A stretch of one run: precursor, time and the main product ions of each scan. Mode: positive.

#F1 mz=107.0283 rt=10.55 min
mz  Height %
60.985  2.92
74.931  5.39
74.958  4.34
77.018  33.74
77.064  0.81
97.956  9.41
107.028  100.00

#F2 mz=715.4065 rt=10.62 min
mz  Height %
658.934  2.22
683.976  3.41
696.302  3.67
705.524  3.41
705.878  2.91
709.073  2.45
712.112  7.50
712.419  3.61
712.591  3.92
712.906  3.76
713.246  3.65
713.379  4.43
713.550  3.74
715.406  100.00

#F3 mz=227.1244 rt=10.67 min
mz  Height %
84.959  100.00
119.007  30.00
123.076  17.05
138.983  9.99
150.917  29.00
165.079  26.00
180.990  22.18
194.044  11.02
194.937  65.28
194.964  14.27
195.085  87.11
209.115  59.86
210.000  18.16
213.099  30.81

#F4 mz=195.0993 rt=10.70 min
mz  Height %
58.961  2.06
71.050  5.89
82.092  2.60
84.960  100.00
95.047  2.84
100.963  9.42
123.066  9.70
133.007  16.22
135.009  7.64
150.914  2.64
150.955  2.18
163.059  6.62
176.897  13.92
176.921  2.26

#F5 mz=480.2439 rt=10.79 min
mz  Height %
72.079  8.75
277.096  19.30
305.665  9.12
370.177  23.50
392.195  9.95
392.679  16.09
414.202  11.38
414.701  7.82
417.704  7.26
436.211  22.24
458.229  15.64
458.720  18.03
459.210  7.07
480.241  100.00

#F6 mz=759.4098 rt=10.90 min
mz  Height %
694.617  53.41
714.438  53.54
724.629  52.84
733.791  53.44
749.663  54.21
750.151  53.54
753.808  53.22
753.866  69.60
754.273  61.98
755.777  79.99
756.497  54.65
756.991  62.56
757.207  53.79
757.882  100.00

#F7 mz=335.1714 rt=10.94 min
mz  Height %
328.163  1.93
335.171  100.00

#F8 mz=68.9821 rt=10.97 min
mz  Height %
69.032  100.00

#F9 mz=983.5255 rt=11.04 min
mz  Height %
887.230  7.18
927.849  7.41
928.750  5.18
929.671  6.00
949.312  7.45
952.640  7.49
963.015  5.08
966.491  6.15
980.045  7.62
980.213  5.50
980.665  11.52
980.741  8.92
981.748  6.89
983.526  100.00

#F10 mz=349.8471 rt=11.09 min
mz  Height %
85.013  6.52
89.055  8.42
117.090  14.77
132.056  14.48
133.086  10.11
170.153  4.96
189.047  5.91
245.810  8.79
284.132  11.64
328.151  11.05
328.666  11.78
335.168  14.18
341.219  5.53
349.845  100.00

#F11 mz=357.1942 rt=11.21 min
mz  Height %
64.008  63.38
86.019  24.77
89.058  100.00
102.046  19.21
108.032  21.55
131.059  83.64
152.056  28.59
174.071  66.11
196.084  30.81
205.087  12.56
233.067  14.14
261.118  10.31
284.138  15.34
286.963  17.82

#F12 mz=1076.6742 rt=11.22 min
mz  Height %
593.378  1.38
998.250  1.58
1027.694  4.08
1059.072  4.11
1062.856  2.81
1068.326  4.14
1070.850  4.11
1073.917  4.06
1074.240  7.12
1074.324  7.78
1074.446  2.12
1074.483  6.55
1075.113  2.64
1076.674  100.00

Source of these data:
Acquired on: 6545 Q-TOF LC/MS
Run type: pooled QC
Title: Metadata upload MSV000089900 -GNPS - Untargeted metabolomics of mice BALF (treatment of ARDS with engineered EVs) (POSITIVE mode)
